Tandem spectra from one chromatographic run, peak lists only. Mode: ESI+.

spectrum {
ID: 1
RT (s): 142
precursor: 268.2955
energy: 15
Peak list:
187.037	0.16
197.038	0.27
208.092	0.11
213.033	0.29
213.759	0.12
226.249	0.12
231.967	0.17
239.050	0.30
242.064	0.15
268.293	1.00
}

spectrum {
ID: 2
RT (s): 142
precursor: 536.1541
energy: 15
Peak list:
207.031	0.22
221.079	0.16
265.013	0.19
267.012	0.14
281.045	1.00
282.043	0.58
283.042	0.23
326.961	0.42
341.010	0.14
503.098	0.17
}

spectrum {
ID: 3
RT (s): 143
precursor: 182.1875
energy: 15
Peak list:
55.054	0.12
100.081	0.21
100.968	0.08
101.974	0.08
106.064	0.16
110.138	0.24
124.965	0.16
126.019	0.08
138.054	0.10
182.187	1.00
}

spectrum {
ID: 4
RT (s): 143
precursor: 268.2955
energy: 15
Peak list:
57.046	0.13
170.022	0.22
180.102	0.16
194.101	0.20
197.039	0.12
213.035	0.17
217.777	0.12
240.058	0.14
241.063	0.45
268.296	1.00
}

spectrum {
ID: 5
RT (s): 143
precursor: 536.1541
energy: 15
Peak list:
147.064	0.26
195.012	0.10
265.014	0.15
281.045	1.00
282.047	0.17
283.043	0.30
326.961	0.36
341.012	0.10
415.028	0.16
504.100	0.25
}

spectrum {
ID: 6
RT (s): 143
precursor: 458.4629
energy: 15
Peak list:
83.084	0.03
198.215	0.04
212.234	0.22
213.236	0.03
263.016	0.03
366.404	0.58
367.404	0.06
367.414	0.03
446.197	0.02
458.464	1.00
}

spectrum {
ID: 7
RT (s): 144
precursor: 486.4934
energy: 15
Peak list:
91.054	0.04
175.071	0.02
212.234	0.15
240.262	0.09
274.872	0.03
312.126	0.03
394.431	0.42
395.428	0.08
395.441	0.10
486.493	1.00
}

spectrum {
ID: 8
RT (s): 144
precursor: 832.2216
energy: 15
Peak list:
73.045	0.19
147.063	0.22
221.080	0.47
266.995	0.25
281.045	0.71
341.012	0.30
355.063	1.00
356.067	0.21
357.061	0.30
832.226	0.56
}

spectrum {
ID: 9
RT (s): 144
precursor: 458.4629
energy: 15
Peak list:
198.220	0.04
212.233	0.25
213.235	0.03
366.401	0.47
367.404	0.07
367.413	0.02
368.407	0.02
415.664	0.02
440.208	0.02
458.464	1.00
}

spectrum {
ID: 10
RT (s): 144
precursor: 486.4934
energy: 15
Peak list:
91.053	0.03
198.222	0.02
202.092	0.02
212.233	0.08
240.261	0.18
394.433	0.39
395.435	0.15
396.419	0.05
432.898	0.02
486.493	1.00
}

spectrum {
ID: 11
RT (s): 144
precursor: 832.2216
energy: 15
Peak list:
73.046	0.18
207.028	0.22
221.080	0.49
266.993	0.33
281.045	0.57
282.049	0.21
341.014	0.27
355.064	1.00
356.066	0.37
832.224	0.33
}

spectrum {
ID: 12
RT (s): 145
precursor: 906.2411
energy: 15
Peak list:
69.027	0.16
207.031	0.25
221.080	0.74
281.045	0.52
282.047	0.15
341.012	0.68
355.064	1.00
356.066	0.17
429.080	0.76
906.237	0.47
}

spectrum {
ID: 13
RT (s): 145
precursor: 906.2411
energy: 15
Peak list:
207.027	0.40
221.080	0.39
281.045	0.64
282.051	0.30
341.010	1.00
355.065	0.79
357.064	0.37
429.074	0.40
429.084	0.39
906.239	0.59
}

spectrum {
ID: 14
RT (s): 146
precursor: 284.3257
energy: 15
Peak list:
58.918	0.09
86.088	0.12
129.063	0.10
206.190	0.09
209.800	0.09
222.218	0.09
253.099	0.07
269.149	0.08
269.994	0.12
284.325	1.00
}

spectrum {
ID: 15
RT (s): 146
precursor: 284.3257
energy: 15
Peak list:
84.053	0.12
104.912	0.12
111.016	0.10
123.091	0.12
186.967	0.09
187.974	0.11
228.161	0.10
235.930	0.08
241.065	0.09
284.324	1.00
}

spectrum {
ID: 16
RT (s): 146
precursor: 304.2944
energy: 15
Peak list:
58.066	0.02
91.053	0.23
92.057	0.02
212.234	0.64
213.238	0.10
272.710	0.02
304.295	1.00
}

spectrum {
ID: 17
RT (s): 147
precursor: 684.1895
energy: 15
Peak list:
147.062	0.23
207.030	0.26
221.080	0.33
341.011	1.00
342.009	0.39
355.063	0.58
429.079	0.50
429.088	0.20
430.080	0.24
684.191	0.52
}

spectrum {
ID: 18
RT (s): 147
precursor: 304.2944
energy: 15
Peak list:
91.053	0.25
92.057	0.03
109.065	0.01
151.906	0.01
155.091	0.01
212.234	0.55
213.236	0.07
304.294	1.00
}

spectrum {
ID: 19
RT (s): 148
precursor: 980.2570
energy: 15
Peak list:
207.030	0.32
221.081	0.75
281.046	1.00
341.011	0.64
355.062	0.54
415.028	0.26
429.081	0.58
430.077	0.25
503.099	0.25
980.263	0.62
}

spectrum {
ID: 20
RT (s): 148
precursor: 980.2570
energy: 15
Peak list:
207.029	0.35
221.080	0.37
281.046	1.00
282.048	0.24
341.012	0.42
355.064	0.33
429.081	0.54
503.094	0.33
980.244	0.24
980.266	0.33
}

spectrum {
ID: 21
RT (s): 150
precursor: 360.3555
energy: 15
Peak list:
91.053	0.11
92.056	0.01
268.296	0.50
269.299	0.07
360.355	1.00
}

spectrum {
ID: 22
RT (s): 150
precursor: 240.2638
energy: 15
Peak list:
95.057	0.03
115.050	0.05
124.022	0.03
139.058	0.07
140.969	0.06
167.062	0.05
212.125	0.03
226.215	0.03
240.260	0.41
240.265	1.00
}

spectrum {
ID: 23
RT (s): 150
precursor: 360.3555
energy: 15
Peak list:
65.037	0.01
91.053	0.13
92.055	0.02
268.294	0.42
269.297	0.07
360.355	1.00
}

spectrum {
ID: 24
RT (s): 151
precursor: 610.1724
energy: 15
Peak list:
147.062	0.16
221.079	0.17
266.996	0.33
281.045	0.38
326.962	0.17
355.063	1.00
356.060	0.28
357.057	0.27
400.975	0.19
610.165	0.18
}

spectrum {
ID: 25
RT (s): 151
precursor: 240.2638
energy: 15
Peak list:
106.063	0.03
110.058	0.03
120.075	0.05
135.076	0.04
135.081	0.06
139.052	0.03
160.981	0.04
195.006	0.03
200.935	0.08
240.265	1.00
}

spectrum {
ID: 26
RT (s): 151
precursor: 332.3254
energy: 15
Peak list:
91.053	0.16
92.056	0.01
240.265	0.43
241.267	0.09
242.273	0.01
332.325	1.00
}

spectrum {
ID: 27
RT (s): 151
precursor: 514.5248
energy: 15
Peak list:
91.053	0.02
240.265	0.25
241.269	0.05
352.153	0.02
383.318	0.01
390.101	0.01
422.464	0.35
423.465	0.11
423.475	0.03
514.524	1.00
}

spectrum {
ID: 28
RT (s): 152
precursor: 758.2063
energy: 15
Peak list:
147.063	0.23
207.031	0.27
221.082	0.46
281.045	1.00
282.046	0.37
341.013	0.53
342.012	0.17
429.080	0.23
503.094	0.23
758.208	0.49
}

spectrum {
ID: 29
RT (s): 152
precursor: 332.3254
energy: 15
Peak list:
91.053	0.17
92.056	0.02
240.264	0.44
241.267	0.07
332.325	1.00
}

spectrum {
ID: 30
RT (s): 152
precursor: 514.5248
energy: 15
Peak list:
91.052	0.05
170.074	0.02
226.246	0.02
227.252	0.02
228.258	0.02
240.265	0.23
241.267	0.05
422.464	0.54
423.469	0.09
514.526	1.00
}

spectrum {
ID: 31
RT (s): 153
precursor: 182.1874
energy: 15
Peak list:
54.931	0.38
58.061	0.24
69.087	0.19
74.063	0.24
80.873	0.25
95.058	0.19
96.069	0.18
99.045	0.31
130.045	0.24
182.188	1.00
}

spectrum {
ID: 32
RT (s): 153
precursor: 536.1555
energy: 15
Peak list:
147.063	0.33
221.081	0.16
265.012	0.21
281.045	1.00
282.044	0.38
282.057	0.20
283.043	0.33
326.957	0.19
416.033	0.18
503.098	0.15
}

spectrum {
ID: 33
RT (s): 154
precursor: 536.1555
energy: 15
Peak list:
147.064	0.17
221.079	0.14
281.047	1.00
282.047	0.26
283.044	0.25
283.049	0.16
326.958	0.14
341.008	0.16
415.029	0.14
472.519	0.11
}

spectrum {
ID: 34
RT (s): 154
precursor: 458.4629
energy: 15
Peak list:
91.053	0.03
212.233	0.24
218.074	0.03
256.088	0.03
366.402	0.34
367.406	0.16
370.033	0.03
390.113	0.03
446.961	0.02
458.463	1.00
}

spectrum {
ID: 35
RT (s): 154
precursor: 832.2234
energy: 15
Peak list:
207.028	0.25
221.079	0.36
266.993	0.28
281.047	0.62
326.963	0.16
341.011	0.43
355.063	1.00
356.063	0.38
357.062	0.20
832.226	0.38
}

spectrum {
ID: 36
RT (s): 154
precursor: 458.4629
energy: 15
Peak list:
91.052	0.03
147.082	0.02
198.219	0.03
212.224	0.05
212.232	0.14
366.402	0.67
367.397	0.08
367.406	0.09
368.416	0.02
458.465	1.00
}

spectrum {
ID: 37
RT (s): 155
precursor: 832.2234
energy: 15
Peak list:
207.029	0.18
221.080	0.49
266.995	0.28
281.046	0.68
282.046	0.19
341.010	0.48
355.063	1.00
356.063	0.43
429.083	0.14
832.227	0.43
}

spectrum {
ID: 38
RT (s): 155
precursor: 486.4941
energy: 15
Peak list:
184.114	0.02
198.217	0.08
212.234	0.11
214.240	0.02
226.250	0.05
240.263	0.16
394.432	0.52
395.011	0.03
395.433	0.10
486.496	1.00
}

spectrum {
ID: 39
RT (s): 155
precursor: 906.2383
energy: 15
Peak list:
147.062	0.35
207.028	0.30
221.080	0.70
266.995	0.28
341.012	0.68
355.063	1.00
356.067	0.32
429.074	0.27
429.083	0.59
430.079	0.40
}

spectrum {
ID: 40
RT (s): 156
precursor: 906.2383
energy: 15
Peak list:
207.029	0.24
221.080	0.59
281.044	0.38
341.011	0.56
355.062	1.00
356.063	0.39
357.062	0.27
429.082	0.77
430.083	0.27
906.242	0.50
}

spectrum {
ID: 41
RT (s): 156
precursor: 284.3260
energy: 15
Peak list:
59.038	0.05
72.000	0.05
79.100	0.05
154.082	0.08
180.907	0.06
186.968	0.10
203.092	0.07
207.110	0.07
245.861	0.05
284.327	1.00
}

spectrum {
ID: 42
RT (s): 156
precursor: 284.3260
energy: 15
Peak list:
73.933	0.03
174.126	0.03
179.858	0.03
237.991	0.02
240.249	0.02
241.062	0.04
242.074	0.02
250.962	0.05
270.091	0.02
284.327	1.00
}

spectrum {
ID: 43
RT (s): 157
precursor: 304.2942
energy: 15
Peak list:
91.053	0.29
92.056	0.03
97.099	0.02
119.044	0.01
191.946	0.01
212.233	0.62
213.237	0.11
304.294	1.00
}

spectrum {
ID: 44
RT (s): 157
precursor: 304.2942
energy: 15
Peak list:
78.984	0.02
91.053	0.19
92.057	0.01
212.233	0.49
213.231	0.04
213.238	0.07
214.245	0.02
278.109	0.01
286.208	0.01
304.295	1.00
}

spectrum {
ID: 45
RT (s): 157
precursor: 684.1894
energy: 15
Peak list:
207.030	0.28
221.081	0.30
266.994	0.40
281.047	0.34
341.011	1.00
355.063	0.50
429.083	0.52
430.081	0.32
431.075	0.29
684.196	0.22
}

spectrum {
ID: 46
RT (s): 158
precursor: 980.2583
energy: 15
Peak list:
207.028	0.27
221.082	0.63
281.045	1.00
282.048	0.33
341.011	0.51
342.011	0.23
355.062	0.57
429.082	0.74
430.084	0.26
980.249	0.35
}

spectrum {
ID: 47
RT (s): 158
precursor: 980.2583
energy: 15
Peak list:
207.029	0.61
221.081	0.45
281.045	1.00
341.008	0.43
341.016	0.34
355.062	0.77
356.062	0.47
429.080	0.68
980.250	0.34
980.266	0.41
}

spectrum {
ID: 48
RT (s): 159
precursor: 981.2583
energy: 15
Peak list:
73.046	0.31
147.064	0.27
221.081	0.65
281.046	1.00
341.005	0.25
341.014	0.25
355.066	0.38
415.027	0.24
429.084	0.37
981.260	0.86
}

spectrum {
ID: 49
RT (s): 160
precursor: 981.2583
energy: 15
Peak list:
207.028	0.47
221.080	0.63
281.045	1.00
282.048	0.55
341.011	0.49
342.012	0.34
355.064	0.68
429.082	0.51
503.100	0.51
981.251	0.67
}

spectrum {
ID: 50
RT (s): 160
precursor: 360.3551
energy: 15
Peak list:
91.053	0.12
135.079	0.01
268.295	0.35
269.299	0.11
270.297	0.01
336.050	0.01
352.972	0.01
360.356	1.00
}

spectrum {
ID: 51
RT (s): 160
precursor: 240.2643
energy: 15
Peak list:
97.064	0.21
138.090	0.15
140.971	0.30
141.061	0.12
170.065	0.15
214.089	0.15
224.158	0.21
227.073	0.19
240.261	1.00
240.268	0.97
}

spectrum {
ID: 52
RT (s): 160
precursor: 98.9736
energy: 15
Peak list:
51.636	1.00
55.271	0.34
92.749	0.52
}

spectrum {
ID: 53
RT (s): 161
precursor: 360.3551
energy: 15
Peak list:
91.053	0.13
91.089	0.01
268.294	0.45
269.298	0.07
269.307	0.01
270.297	0.01
360.355	1.00
}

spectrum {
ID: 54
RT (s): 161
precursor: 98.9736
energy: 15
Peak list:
55.708	1.00
78.064	0.86
}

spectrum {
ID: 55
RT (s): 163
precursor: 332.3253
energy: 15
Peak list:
91.053	0.19
92.056	0.01
240.264	0.50
241.267	0.09
332.325	1.00
}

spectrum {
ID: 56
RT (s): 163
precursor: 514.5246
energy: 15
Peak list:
240.265	0.22
241.268	0.07
254.277	0.02
353.719	0.02
422.462	0.42
423.167	0.02
423.466	0.11
423.475	0.04
512.255	0.02
514.524	1.00
}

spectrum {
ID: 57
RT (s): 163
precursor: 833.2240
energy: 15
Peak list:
73.046	0.17
221.080	0.36
266.996	0.21
281.046	0.69
282.048	0.19
341.012	0.20
355.065	1.00
356.065	0.22
357.063	0.25
833.232	0.17
}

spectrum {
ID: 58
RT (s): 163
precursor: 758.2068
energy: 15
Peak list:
207.030	0.13
221.080	0.32
281.045	1.00
282.045	0.27
326.959	0.18
341.012	0.37
415.027	0.13
429.078	0.16
430.082	0.13
758.209	0.39
}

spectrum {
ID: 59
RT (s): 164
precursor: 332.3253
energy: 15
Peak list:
91.053	0.17
92.056	0.01
240.264	0.48
241.267	0.08
332.325	1.00
}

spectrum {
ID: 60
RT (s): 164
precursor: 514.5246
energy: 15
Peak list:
91.055	0.03
240.263	0.38
241.268	0.06
255.093	0.03
288.125	0.02
306.144	0.03
422.463	0.42
423.467	0.20
424.473	0.05
514.524	1.00
}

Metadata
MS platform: Waters SYNAPT G2-S
